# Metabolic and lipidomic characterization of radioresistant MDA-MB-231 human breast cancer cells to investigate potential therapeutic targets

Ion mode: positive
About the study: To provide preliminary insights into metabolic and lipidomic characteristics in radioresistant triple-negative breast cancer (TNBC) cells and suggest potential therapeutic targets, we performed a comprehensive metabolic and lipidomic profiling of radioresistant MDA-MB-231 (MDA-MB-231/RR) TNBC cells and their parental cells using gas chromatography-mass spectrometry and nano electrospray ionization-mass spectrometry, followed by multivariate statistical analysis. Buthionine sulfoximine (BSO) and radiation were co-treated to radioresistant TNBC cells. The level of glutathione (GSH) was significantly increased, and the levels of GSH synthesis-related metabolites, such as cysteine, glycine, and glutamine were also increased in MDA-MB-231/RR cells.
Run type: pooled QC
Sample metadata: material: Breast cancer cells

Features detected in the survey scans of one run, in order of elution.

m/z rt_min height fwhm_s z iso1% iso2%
595.4 1.00 1.4e4 2 - - -
794.5 1.00 1.3e4 1 1 79 -
1014.4 1.00 2.2e4 1 - - -
817.3 1.00 2.1e4 3 - - -
785.9 1.00 2.0e4 2 - - -
824.7 1.00 1.8e4 3 - - -
1034.1 1.00 1.7e4 2 - - -
785.5 1.00 1.7e4 3 - - -
608.7 1.00 1.7e4 1 - - -
821.2 1.00 1.7e4 3 - - -
834.8 1.00 1.7e4 1 1 51 -
615.3 1.00 1.5e4 1 - - -
986.5 1.00 1.5e4 7 1 60 -
815.9 1.00 1.5e4 7 - - -
758.0 1.00 1.5e4 4 - - -
796.0 1.00 1.4e4 2 - - -
533.1 1.00 1.4e4 1 1 47 -
504.6 1.00 1.4e4 5 1 49 -
796.6 1.00 1.3e4 3 - - -
593.5 1.00 1.3e4 2 - - -
815.4 1.00 1.3e4 2 - - -
677.0 1.00 1.3e4 2 1 54 -
1036.9 1.00 1.3e4 3 - - -
831.5 1.00 1.3e4 3 - - -
639.0 1.00 1.2e4 4 - - -
806.4 1.00 1.2e4 3 - - -
641.9 1.00 1.2e4 3 1 67 -
796.9 1.00 1.2e4 2 - - -
790.7 1.00 1.2e4 2 - - -
777.3 1.00 1.2e4 3 - - -
407.5 1.00 1.2e4 2 - - -
1043.0 1.00 1.1e4 3 1 75 -
1032.0 1.00 1.1e4 1 - - -
1155.1 1.00 1.1e4 1 - - -
563.0 1.00 2.0e4 2 1 58 -
816.1 1.00 1.6e4 2 - - -
577.9 1.00 1.6e4 6 - - -
608.4 1.00 1.4e4 2 - - -
593.2 1.00 1.4e4 2 - - -
626.9 1.00 1.4e4 5 - - -
579.5 1.00 1.4e4 2 - - -
577.6 1.00 1.4e4 3 - - -
1037.2 1.00 1.4e4 2 - - -
577.3 1.00 1.3e4 6 - - -
834.1 1.00 1.3e4 2 - - -
895.0 1.00 1.2e4 2 - - -
811.6 1.00 1.2e4 6 1 79 -
1057.4 1.00 1.2e4 3 - - -
461.9 1.00 1.1e4 2 - - -
608.9 1.00 2.0e4 1 - - -
817.9 1.00 1.6e4 1 - - -
985.5 1.00 1.6e4 2 1 82 -
626.2 1.00 1.5e4 5 - - -
576.7 1.00 1.4e4 3 - - -
805.7 1.00 1.4e4 1 - - -
613.0 1.00 1.4e4 1 - - -
679.9 1.00 1.3e4 2 - - -
816.5 1.00 1.3e4 2 - - -
687.2 1.00 1.2e4 3 - - -
598.7 1.00 1.1e4 2 - - -
894.7 1.00 1.1e4 4 - - -
562.6 1.00 1.1e4 2 - - -
785.2 1.01 1.5e4 2 - - -
986.2 1.01 1.5e4 2 - - -
1043.3 1.01 1.3e4 7 - - -
815.1 1.01 1.3e4 4 - - -
531.8 1.01 1.2e4 3 - - -
810.8 1.01 1.2e4 3 - - -
1041.0 1.01 1.1e4 7 - - -
808.0 1.01 1.1e4 2 - - -
595.2 1.01 1.8e4 7 - - -
819.7 1.01 2.1e4 1 - - -
762.5 1.01 1.6e4 1 - - -
818.2 1.02 1.9e4 1 - - -
799.6 1.02 1.3e4 1 - - -
758.7 1.02 2.0e4 1 - - -
784.3 1.04 2.3e4 3 - - -
612.0 1.04 2.1e4 2 - - -
608.5 1.04 1.9e4 1 - - -
592.6 1.04 1.9e4 1 - - -
1009.0 1.04 1.7e4 1 - - -
814.4 1.04 1.7e4 6 - - -
821.9 1.04 1.6e4 1 - - -
792.3 1.04 1.5e4 3 - - -
624.2 1.04 1.5e4 10 - - -
718.3 1.04 1.5e4 4 - - -
577.3 1.04 1.5e4 4 - - -
748.3 1.04 1.5e4 3 - - -
719.6 1.04 1.3e4 1 - - -
1039.6 1.04 1.3e4 1 - - -
747.3 1.04 1.3e4 6 - - -
683.9 1.04 1.3e4 2 - - -
685.9 1.04 1.2e4 3 - - -
623.6 1.04 1.2e4 3 - - -
523.1 1.04 1.1e4 2 - - -
611.4 1.04 2.3e4 2 - - -
578.2 1.04 2.3e4 2 - - -
706.4 1.04 1.8e4 4 1 43 -
799.0 1.04 1.8e4 4 - - -
562.8 1.04 1.7e4 1 - - -
810.4 1.04 1.7e4 2 - - -
744.4 1.04 1.5e4 3 1 68 -
703.2 1.04 1.5e4 2 - - -
592.1 1.04 1.4e4 2 - - -
798.4 1.04 1.4e4 2 - - -
794.3 1.04 1.4e4 3 - - -
823.9 1.04 1.3e4 2 - - -
640.8 1.04 1.3e4 2 - - -
684.8 1.04 1.3e4 1 - - -
812.2 1.04 1.2e4 4 1 67 -
722.4 1.04 1.2e4 2 - - -
676.0 1.04 1.1e4 2 - - -
837.1 1.04 1.1e4 1 - - -
748.6 1.04 2.3e4 2 1 54 -
584.7 1.04 1.9e4 3 - - -
808.7 1.04 1.7e4 1 1 76 -
598.5 1.04 1.5e4 9 - - -
773.5 1.04 1.5e4 3 - - -
606.6 1.04 1.4e4 3 - - -
586.1 1.04 1.2e4 3 - - -
671.8 1.04 1.2e4 1 - - -
1156.8 1.04 1.2e4 1 - - -
767.3 1.04 1.2e4 1 - - -
791.4 1.04 1.1e4 1 - - -
597.5 1.04 1.1e4 2 - - -
1089.1 1.04 1.1e4 3 - - -
596.5 1.04 1.1e4 1 - - -
840.8 1.04 1.1e4 1 - - -
842.7 1.04 1.1e4 2 - - -
842.0 1.04 1.1e4 4 - - -
895.5 1.05 1.9e4 5 - - -
986.2 1.05 1.5e4 4 - - -
830.8 1.05 1.4e4 1 - - -
778.2 1.05 1.3e4 4 - - -
623.9 1.05 1.3e4 6 - - -
829.3 1.05 1.2e4 1 - - -
566.8 1.05 1.1e4 3 - - -
763.3 1.05 1.1e4 3 - - -
632.8 1.05 1.1e4 2 - - -
782.5 1.05 2.1e4 3 - - -
789.5 1.05 2.0e4 3 - - -
806.0 1.05 1.8e4 5 - - -
704.4 1.05 1.8e4 6 1 49 -
790.0 1.05 1.7e4 1 - - -
590.9 1.05 1.6e4 3 - - -
607.3 1.05 1.5e4 10 - - -
894.8 1.05 1.3e4 4 - - -
591.5 1.05 1.3e4 6 - - -
809.2 1.05 1.2e4 4 - - -
566.0 1.05 1.2e4 2 - - -
896.8 1.05 1.2e4 4 - - -
780.4 1.05 1.3e4 2 - - -
642.2 1.05 1.3e4 8 - - -
676.9 1.05 1.2e4 5 - - -
575.6 1.05 1.2e4 4 - - -
943.9 1.05 1.1e4 2 1 84 -
730.3 1.05 1.1e4 2 - - -
785.0 1.05 2.3e4 3 - - -
585.1 1.05 2.3e4 1 - - -
608.7 1.05 2.2e4 2 - - -
815.0 1.05 2.0e4 2 - - -
612.8 1.05 2.0e4 3 1 57 -
537.2 1.05 1.7e4 6 1 44 -
835.5 1.05 1.3e4 4 - - -
1040.2 1.05 1.2e4 3 - - -
828.6 1.05 1.1e4 2 - - -
1009.1 1.05 2.4e4 2 - - -
804.9 1.05 2.1e4 4 - - -
762.1 1.05 1.9e4 3 - - -
593.8 1.05 1.7e4 10 - - -
721.2 1.05 1.6e4 3 1 62 -
831.6 1.05 1.5e4 5 - - -
812.4 1.05 1.5e4 10 1 76 -
744.4 1.05 1.4e4 3 - - -
984.6 1.05 1.4e4 5 - - -
630.7 1.05 1.3e4 2 - - -
631.1 1.05 1.3e4 3 - - -
680.2 1.05 1.1e4 1 - - -
816.7 1.06 2.0e4 3 - - -
626.9 1.06 2.0e4 2 - - -
775.3 1.06 1.6e4 2 - - -
607.8 1.06 1.4e4 3 - - -
797.3 1.06 1.4e4 3 - - -
625.4 1.06 1.4e4 2 - - -
606.8 1.06 1.4e4 6 - - -
522.6 1.06 1.4e4 2 - - -
843.3 1.06 1.4e4 1 1 53 -
826.6 1.06 1.4e4 2 - - -
676.9 1.06 1.3e4 1 1 65 -
795.3 1.06 1.3e4 7 - - -
639.3 1.06 1.3e4 6 - - -
1026.2 1.06 1.2e4 1 - - -
770.3 1.06 1.1e4 2 - - -
508.6 1.06 2.3e4 2 1 37 -
613.0 1.06 2.2e4 6 - - -
777.0 1.06 1.6e4 1 - - -
1014.7 1.06 1.5e4 3 - - -
1033.8 1.06 1.3e4 4 - - -
772.4 1.06 1.2e4 2 - - -
756.5 1.06 1.2e4 6 - - -
